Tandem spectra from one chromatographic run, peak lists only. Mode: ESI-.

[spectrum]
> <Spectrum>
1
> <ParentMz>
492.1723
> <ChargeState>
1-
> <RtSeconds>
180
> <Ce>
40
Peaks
300.977 = 100%
492.177 = 74%
150.057 = 60%
326.794 = 46%

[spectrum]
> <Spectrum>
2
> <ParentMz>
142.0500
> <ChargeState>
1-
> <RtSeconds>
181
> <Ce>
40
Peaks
62.401 = 100%
99.910 = 78%
75.690 = 68%
69.601 = 61%
57.945 = 58%
52.928 = 54%
51.189 = 53%

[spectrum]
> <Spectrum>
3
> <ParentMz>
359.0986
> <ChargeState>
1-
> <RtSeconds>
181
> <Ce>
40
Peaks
221.096 = 100%
221.073 = 76%
131.012 = 67%
299.173 = 65%
291.841 = 60%
340.777 = 58%
59.013 = 54%
122.098 = 51%

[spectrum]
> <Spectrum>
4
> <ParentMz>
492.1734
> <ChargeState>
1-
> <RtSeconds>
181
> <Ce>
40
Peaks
300.998 = 100%
492.176 = 26%
474.161 = 23%
293.973 = 21%
477.878 = 19%
170.057 = 18%
289.831 = 17%

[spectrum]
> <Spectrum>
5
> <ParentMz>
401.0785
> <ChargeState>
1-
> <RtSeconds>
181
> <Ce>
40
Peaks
135.032 = 100%
401.085 = 70%
300.984 = 68%
102.985 = 46%
91.048 = 41%

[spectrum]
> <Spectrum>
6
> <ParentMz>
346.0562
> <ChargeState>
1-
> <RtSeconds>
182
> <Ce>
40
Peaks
215.941 = 100%
78.958 = 72%
215.915 = 44%
300.978 = 29%
96.969 = 19%
301.011 = 17%

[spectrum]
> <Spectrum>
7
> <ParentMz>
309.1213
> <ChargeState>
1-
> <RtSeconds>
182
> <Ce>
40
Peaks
146.083 = 100%
215.922 = 83%
147.066 = 57%
215.750 = 49%
300.982 = 43%
59.013 = 42%
87.008 = 40%
71.013 = 38%

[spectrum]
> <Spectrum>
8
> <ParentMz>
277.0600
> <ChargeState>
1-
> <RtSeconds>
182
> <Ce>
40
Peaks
216.371 = 100%
62.390 = 25%
169.180 = 13%
62.492 = 12%
153.483 = 11%
137.171 = 11%

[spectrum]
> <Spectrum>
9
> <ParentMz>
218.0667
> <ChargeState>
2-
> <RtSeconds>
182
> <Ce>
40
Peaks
127.871 = 100%
221.628 = 75%
218.065 = 74%
221.605 = 66%
199.134 = 38%
301.007 = 36%
174.076 = 36%
202.202 = 35%
151.748 = 34%
179.933 = 32%
210.150 = 31%

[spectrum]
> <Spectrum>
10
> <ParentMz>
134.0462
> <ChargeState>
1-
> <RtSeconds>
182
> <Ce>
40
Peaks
134.047 = 100%
117.112 = 83%
126.654 = 79%

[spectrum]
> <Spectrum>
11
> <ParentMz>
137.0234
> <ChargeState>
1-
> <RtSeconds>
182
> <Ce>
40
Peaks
62.411 = 100%
58.039 = 94%
52.951 = 82%
72.828 = 76%
105.671 = 74%
83.442 = 73%
96.649 = 70%
50.221 = 68%

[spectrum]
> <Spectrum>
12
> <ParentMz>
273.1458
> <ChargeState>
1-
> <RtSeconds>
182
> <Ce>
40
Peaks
227.066 = 100%
220.130 = 61%
240.937 = 24%
111.142 = 19%
98.080 = 19%
63.072 = 19%

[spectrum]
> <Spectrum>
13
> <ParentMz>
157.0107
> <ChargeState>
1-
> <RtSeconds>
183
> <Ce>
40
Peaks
89.023 = 100%
96.960 = 8%
97.004 = 7%
127.004 = 5%
114.031 = 5%
88.988 = 5%
96.969 = 5%
113.024 = 4%
78.958 = 4%
93.015 = 4%
128.901 = 4%
115.004 = 3%
113.061 = 3%
139.004 = 3%

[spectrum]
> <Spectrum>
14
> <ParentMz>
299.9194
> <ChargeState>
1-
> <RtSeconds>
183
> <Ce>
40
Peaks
220.589 = 100%
231.934 = 34%
62.357 = 33%
291.363 = 32%
77.534 = 25%
54.551 = 25%
62.361 = 25%
96.581 = 25%
114.848 = 23%

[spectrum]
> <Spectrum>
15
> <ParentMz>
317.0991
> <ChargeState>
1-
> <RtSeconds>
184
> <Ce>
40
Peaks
112.984 = 100%
215.812 = 30%
215.761 = 29%
313.006 = 17%

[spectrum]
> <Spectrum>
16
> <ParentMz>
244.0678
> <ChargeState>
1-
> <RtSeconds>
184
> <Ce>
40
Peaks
217.785 = 100%
216.075 = 78%
217.759 = 46%
175.959 = 34%
130.087 = 24%
146.962 = 23%
128.037 = 21%
143.117 = 20%

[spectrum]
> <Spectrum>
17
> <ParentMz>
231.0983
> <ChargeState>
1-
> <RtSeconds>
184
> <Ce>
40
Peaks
184.950 = 100%
214.985 = 41%
140.959 = 38%
156.955 = 34%
128.035 = 6%
138.945 = 6%
78.959 = 4%
100.926 = 3%
72.004 = 3%
116.996 = 3%
126.013 = 3%

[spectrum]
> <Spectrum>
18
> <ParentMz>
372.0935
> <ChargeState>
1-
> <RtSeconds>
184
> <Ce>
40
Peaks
300.982 = 100%
249.063 = 28%
67.936 = 16%
75.961 = 16%

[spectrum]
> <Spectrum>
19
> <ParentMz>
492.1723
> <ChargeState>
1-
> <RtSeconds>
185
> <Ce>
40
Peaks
492.179 = 100%
150.056 = 79%
474.171 = 43%
168.852 = 35%
80.058 = 34%

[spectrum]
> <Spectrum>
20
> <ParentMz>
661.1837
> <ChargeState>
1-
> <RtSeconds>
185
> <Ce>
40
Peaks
221.618 = 100%
172.580 = 56%
301.012 = 46%
406.169 = 43%
86.388 = 37%
256.593 = 37%
303.523 = 37%

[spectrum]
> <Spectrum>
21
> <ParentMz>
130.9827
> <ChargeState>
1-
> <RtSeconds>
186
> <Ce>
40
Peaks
62.406 = 100%
86.284 = 65%
70.632 = 58%
62.403 = 55%

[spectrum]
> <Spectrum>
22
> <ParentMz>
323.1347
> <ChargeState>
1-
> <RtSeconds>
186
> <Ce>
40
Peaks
300.983 = 100%
78.958 = 45%
301.024 = 33%
89.024 = 25%
143.035 = 20%
183.794 = 16%

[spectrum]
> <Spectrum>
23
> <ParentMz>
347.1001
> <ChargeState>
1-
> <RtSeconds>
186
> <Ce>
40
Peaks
301.010 = 100%
260.254 = 48%
304.951 = 44%
105.998 = 35%
312.194 = 35%

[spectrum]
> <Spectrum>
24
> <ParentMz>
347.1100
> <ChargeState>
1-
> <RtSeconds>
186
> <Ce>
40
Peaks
347.114 = 100%
301.002 = 57%
239.284 = 48%
216.873 = 40%
338.732 = 36%
140.841 = 34%
65.043 = 32%

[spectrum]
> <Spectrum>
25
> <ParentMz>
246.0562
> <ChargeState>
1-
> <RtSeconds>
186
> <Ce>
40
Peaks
158.078 = 100%
202.069 = 81%
57.052 = 39%

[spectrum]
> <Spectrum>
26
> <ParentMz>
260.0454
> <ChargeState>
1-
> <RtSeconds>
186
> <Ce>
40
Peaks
260.046 = 100%
217.000 = 86%
130.086 = 70%
230.037 = 24%
232.053 = 18%
134.977 = 12%
60.062 = 12%

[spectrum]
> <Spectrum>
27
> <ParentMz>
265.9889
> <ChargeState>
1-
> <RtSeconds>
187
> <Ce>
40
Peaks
134.046 = 100%
150.041 = 33%
215.940 = 24%
215.914 = 12%
219.848 = 12%
219.985 = 9%
237.996 = 6%
130.087 = 5%
197.133 = 4%
92.919 = 3%

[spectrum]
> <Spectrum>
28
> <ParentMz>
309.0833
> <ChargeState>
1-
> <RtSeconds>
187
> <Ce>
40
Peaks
217.031 = 100%
217.004 = 62%
146.083 = 52%
59.013 = 52%
300.984 = 39%
309.084 = 38%
122.017 = 21%
121.111 = 19%

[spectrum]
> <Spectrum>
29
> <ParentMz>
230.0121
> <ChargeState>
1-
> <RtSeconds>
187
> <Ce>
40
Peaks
186.024 = 100%
181.899 = 84%
212.058 = 61%
98.024 = 60%
102.948 = 56%
99.925 = 53%
185.927 = 45%
102.056 = 38%
217.820 = 35%
82.030 = 32%
147.095 = 31%
72.045 = 28%
83.014 = 25%

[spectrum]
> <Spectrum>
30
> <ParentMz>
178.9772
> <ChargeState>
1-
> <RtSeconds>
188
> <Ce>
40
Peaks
134.987 = 100%
90.997 = 39%
178.977 = 37%
150.953 = 11%
59.013 = 6%
71.013 = 6%
89.024 = 4%
122.959 = 3%
92.995 = 3%
87.008 = 3%

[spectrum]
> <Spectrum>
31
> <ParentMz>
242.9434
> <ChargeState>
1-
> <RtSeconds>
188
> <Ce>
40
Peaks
174.955 = 100%
146.960 = 73%
118.966 = 13%
86.894 = 3%

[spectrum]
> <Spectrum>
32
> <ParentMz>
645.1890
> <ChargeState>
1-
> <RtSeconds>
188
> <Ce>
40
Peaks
217.206 = 100%
645.195 = 36%
217.180 = 31%
300.985 = 30%
85.029 = 21%
469.784 = 19%
502.386 = 17%
143.130 = 17%
186.939 = 17%
431.088 = 16%
362.111 = 16%
254.062 = 16%
159.143 = 16%
310.078 = 15%
138.158 = 13%

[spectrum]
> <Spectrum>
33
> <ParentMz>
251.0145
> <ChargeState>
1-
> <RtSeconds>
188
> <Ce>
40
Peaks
183.027 = 100%
194.927 = 37%
217.187 = 32%
137.023 = 27%
89.023 = 23%
159.097 = 23%
178.931 = 21%
91.077 = 20%
89.874 = 18%

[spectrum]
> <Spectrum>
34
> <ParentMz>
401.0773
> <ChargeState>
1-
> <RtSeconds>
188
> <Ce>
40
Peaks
135.031 = 100%
401.080 = 77%
301.001 = 60%
387.111 = 35%
124.905 = 34%

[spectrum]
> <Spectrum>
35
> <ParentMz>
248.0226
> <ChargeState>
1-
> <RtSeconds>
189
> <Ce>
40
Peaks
186.023 = 100%
191.934 = 61%
128.009 = 49%
217.274 = 48%
60.018 = 48%
246.301 = 47%
192.155 = 43%
97.047 = 43%

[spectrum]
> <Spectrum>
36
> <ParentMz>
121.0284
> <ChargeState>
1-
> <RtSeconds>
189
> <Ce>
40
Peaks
121.028 = 100%
83.992 = 6%
60.001 = 6%
82.047 = 6%

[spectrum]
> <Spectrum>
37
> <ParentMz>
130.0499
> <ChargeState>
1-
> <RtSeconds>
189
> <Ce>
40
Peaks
62.390 = 100%
98.786 = 86%
82.199 = 76%
56.764 = 73%
77.727 = 71%
68.738 = 70%
84.161 = 70%
127.111 = 64%

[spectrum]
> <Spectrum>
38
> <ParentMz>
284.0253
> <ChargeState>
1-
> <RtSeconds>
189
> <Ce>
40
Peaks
256.030 = 100%
142.947 = 59%
114.951 = 46%
98.956 = 32%
210.026 = 25%
187.892 = 24%
93.884 = 22%
77.989 = 17%

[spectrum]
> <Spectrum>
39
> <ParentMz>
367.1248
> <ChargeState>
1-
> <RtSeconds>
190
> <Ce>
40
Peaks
300.990 = 100%
214.999 = 97%
367.128 = 85%
215.060 = 80%
215.045 = 78%
216.943 = 53%
85.891 = 47%

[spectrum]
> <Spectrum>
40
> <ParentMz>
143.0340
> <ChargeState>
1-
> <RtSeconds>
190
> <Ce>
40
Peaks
62.370 = 100%
92.675 = 70%
76.914 = 66%
85.202 = 66%
62.449 = 66%
61.612 = 58%

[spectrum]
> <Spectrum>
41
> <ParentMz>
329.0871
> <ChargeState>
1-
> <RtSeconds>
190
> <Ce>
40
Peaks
218.922 = 100%
61.988 = 62%
218.895 = 50%
198.937 = 50%
300.985 = 47%
59.013 = 35%
159.114 = 29%
135.148 = 26%
221.797 = 24%

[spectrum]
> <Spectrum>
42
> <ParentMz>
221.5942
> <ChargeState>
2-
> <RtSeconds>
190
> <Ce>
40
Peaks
217.534 = 100%
192.931 = 57%
300.980 = 26%
174.921 = 25%
206.023 = 23%
62.378 = 22%
59.013 = 21%
103.920 = 18%
101.024 = 17%
79.795 = 16%
256.608 = 15%
180.995 = 15%
153.033 = 15%
365.410 = 15%
153.020 = 14%
75.008 = 14%
370.314 = 13%
99.233 = 13%

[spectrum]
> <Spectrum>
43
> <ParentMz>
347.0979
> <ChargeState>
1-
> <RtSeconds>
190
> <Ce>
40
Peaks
172.063 = 100%
215.274 = 62%
184.896 = 61%

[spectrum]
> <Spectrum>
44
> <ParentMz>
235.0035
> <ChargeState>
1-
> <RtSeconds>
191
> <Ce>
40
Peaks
214.217 = 100%
166.925 = 10%
148.041 = 8%
147.006 = 7%
92.100 = 6%
52.928 = 6%
130.823 = 6%
118.869 = 5%

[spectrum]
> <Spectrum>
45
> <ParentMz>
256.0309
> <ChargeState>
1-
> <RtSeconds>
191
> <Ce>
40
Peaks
219.847 = 100%
114.951 = 44%
217.068 = 43%
256.034 = 40%
233.812 = 30%
237.261 = 27%
197.224 = 27%

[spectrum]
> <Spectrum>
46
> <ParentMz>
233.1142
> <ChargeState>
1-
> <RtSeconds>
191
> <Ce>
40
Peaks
214.917 = 100%
164.929 = 60%
96.969 = 56%
136.933 = 48%
214.894 = 36%
96.960 = 30%
164.958 = 27%
100.899 = 24%
186.949 = 24%
188.944 = 22%
133.052 = 19%
145.010 = 18%

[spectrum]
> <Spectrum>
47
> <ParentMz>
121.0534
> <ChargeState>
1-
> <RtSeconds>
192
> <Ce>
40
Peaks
62.467 = 100%
70.962 = 49%
60.680 = 38%
92.869 = 37%

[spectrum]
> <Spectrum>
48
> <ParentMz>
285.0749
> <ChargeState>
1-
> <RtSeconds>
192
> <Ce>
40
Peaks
217.188 = 100%
159.120 = 16%
57.932 = 12%

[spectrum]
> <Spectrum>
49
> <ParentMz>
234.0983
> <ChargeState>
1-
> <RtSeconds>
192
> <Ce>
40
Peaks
234.102 = 100%
101.924 = 38%
158.081 = 37%
133.121 = 35%
83.007 = 32%

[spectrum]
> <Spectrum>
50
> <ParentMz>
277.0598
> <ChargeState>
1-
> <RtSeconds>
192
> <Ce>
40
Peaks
218.915 = 100%
187.026 = 32%
249.028 = 29%
240.738 = 23%

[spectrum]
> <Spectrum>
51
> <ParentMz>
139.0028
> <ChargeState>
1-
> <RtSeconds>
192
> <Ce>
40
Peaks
62.375 = 100%
54.597 = 91%
70.188 = 89%

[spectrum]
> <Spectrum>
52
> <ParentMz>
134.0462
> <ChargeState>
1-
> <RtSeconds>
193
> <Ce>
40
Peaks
96.760 = 100%
58.089 = 89%

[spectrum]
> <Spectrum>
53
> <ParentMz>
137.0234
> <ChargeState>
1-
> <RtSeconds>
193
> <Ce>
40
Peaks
116.551 = 100%
51.190 = 99%
60.081 = 93%
71.720 = 87%
110.767 = 85%
88.415 = 80%
74.607 = 76%
56.568 = 68%

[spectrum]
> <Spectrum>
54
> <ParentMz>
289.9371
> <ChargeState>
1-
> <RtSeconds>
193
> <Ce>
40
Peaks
217.713 = 100%
62.376 = 20%
61.988 = 17%
175.586 = 15%
79.100 = 14%
69.889 = 14%
57.097 = 12%

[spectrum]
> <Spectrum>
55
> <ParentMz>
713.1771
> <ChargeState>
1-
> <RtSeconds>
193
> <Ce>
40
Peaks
301.003 = 100%
231.905 = 62%
301.031 = 51%
280.149 = 50%
531.858 = 50%
77.953 = 44%

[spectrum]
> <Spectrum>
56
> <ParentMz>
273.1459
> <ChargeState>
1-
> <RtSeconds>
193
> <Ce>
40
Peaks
227.067 = 100%
217.719 = 78%
184.062 = 16%
143.716 = 14%
94.029 = 14%
62.377 = 13%
170.310 = 13%
149.476 = 13%

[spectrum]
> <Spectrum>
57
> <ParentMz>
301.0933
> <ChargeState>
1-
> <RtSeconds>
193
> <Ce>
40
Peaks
138.033 = 100%
216.072 = 96%
164.929 = 88%
123.009 = 74%
136.073 = 65%
206.878 = 63%
214.915 = 60%
216.021 = 60%

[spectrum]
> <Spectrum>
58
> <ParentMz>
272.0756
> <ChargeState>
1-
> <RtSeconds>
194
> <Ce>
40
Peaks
216.788 = 100%
243.865 = 17%
204.090 = 15%
226.006 = 14%

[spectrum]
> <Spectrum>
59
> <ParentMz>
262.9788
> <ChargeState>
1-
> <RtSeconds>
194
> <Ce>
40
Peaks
215.105 = 100%
151.002 = 24%
147.067 = 12%
111.008 = 10%

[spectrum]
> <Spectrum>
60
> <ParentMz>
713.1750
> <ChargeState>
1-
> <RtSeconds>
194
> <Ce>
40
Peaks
221.631 = 100%
221.607 = 86%
301.007 = 79%
483.603 = 49%
194.673 = 42%
325.201 = 39%
102.444 = 39%
92.272 = 38%
80.612 = 36%

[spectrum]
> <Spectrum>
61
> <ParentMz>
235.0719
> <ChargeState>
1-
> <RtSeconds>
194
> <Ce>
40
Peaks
214.128 = 100%
148.041 = 13%
235.075 = 12%
166.924 = 9%
190.996 = 8%
79.062 = 7%
148.900 = 7%

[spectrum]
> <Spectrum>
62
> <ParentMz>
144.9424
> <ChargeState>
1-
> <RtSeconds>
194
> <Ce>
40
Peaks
62.381 = 100%
53.885 = 61%
129.285 = 57%
76.216 = 54%
57.340 = 54%
51.689 = 49%

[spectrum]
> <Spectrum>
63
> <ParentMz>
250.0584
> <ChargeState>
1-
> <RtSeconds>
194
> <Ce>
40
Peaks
215.799 = 100%
134.046 = 92%
215.772 = 54%
250.060 = 30%
221.925 = 19%
50.076 = 13%

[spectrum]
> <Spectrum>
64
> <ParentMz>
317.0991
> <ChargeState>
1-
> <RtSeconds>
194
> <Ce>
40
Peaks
112.985 = 100%
216.952 = 77%
216.926 = 44%
300.980 = 27%
89.024 = 27%
133.050 = 25%
99.925 = 20%
270.819 = 18%
267.920 = 17%
72.893 = 15%
102.864 = 14%

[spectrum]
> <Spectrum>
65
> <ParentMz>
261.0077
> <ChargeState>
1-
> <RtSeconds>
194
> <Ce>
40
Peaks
261.011 = 100%
214.928 = 75%
181.051 = 74%
216.950 = 46%
234.103 = 36%
178.040 = 33%
90.892 = 31%

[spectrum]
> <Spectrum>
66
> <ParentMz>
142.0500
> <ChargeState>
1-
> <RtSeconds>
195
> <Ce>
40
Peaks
62.364 = 100%
138.225 = 65%
66.895 = 64%
113.471 = 62%
105.743 = 59%

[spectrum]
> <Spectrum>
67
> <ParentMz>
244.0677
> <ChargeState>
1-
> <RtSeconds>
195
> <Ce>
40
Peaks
216.076 = 100%
130.088 = 35%
188.079 = 32%
175.961 = 24%
127.032 = 23%

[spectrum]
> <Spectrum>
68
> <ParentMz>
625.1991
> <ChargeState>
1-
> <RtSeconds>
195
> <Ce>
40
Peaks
301.006 = 100%
209.112 = 69%
203.246 = 67%
186.160 = 65%
185.043 = 64%
142.922 = 61%

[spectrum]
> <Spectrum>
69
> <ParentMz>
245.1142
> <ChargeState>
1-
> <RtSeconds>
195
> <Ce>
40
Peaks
221.609 = 100%
217.360 = 46%
54.849 = 35%
104.345 = 33%
142.655 = 32%
53.912 = 30%

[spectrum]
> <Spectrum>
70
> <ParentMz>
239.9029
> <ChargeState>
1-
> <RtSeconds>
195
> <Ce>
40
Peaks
183.912 = 100%
181.897 = 77%
176.054 = 11%
173.194 = 11%
77.028 = 10%
172.062 = 10%
141.186 = 10%
103.921 = 10%
54.041 = 10%

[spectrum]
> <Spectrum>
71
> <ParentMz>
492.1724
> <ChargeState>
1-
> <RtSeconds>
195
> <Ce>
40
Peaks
150.057 = 100%
492.178 = 90%
300.983 = 74%
489.572 = 40%
225.746 = 32%

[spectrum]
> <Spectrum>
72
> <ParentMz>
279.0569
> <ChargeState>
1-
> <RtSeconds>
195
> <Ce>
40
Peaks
221.630 = 100%
221.607 = 93%
216.486 = 64%
143.035 = 51%
110.088 = 46%
81.744 = 44%
66.789 = 42%
216.544 = 39%
216.534 = 37%

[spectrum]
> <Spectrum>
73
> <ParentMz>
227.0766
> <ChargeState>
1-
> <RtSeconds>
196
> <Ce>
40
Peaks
184.061 = 100%
130.983 = 87%
158.978 = 84%
180.914 = 63%
94.029 = 61%
181.071 = 60%
152.918 = 40%
164.928 = 24%
102.989 = 22%
61.988 = 14%
137.002 = 13%
123.905 = 12%

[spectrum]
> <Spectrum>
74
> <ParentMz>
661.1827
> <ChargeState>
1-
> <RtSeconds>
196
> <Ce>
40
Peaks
301.012 = 100%
300.972 = 90%
493.303 = 56%
455.989 = 50%
518.080 = 48%
154.840 = 45%
322.777 = 44%
64.043 = 44%
307.881 = 43%
84.005 = 38%

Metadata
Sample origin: Triticum aestivum
Acquired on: Thermo Q Exactive HF-X Orbitrap
This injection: method: negative polarity, C18; strain: Zhoumai 22; material: grain; extract: 80% methanol; cultivar: ZM22; chromatography: Reversed phase; Thermo Hypersil GOLD C18 (100 x 2.1mm, 1.9um)
Dataset: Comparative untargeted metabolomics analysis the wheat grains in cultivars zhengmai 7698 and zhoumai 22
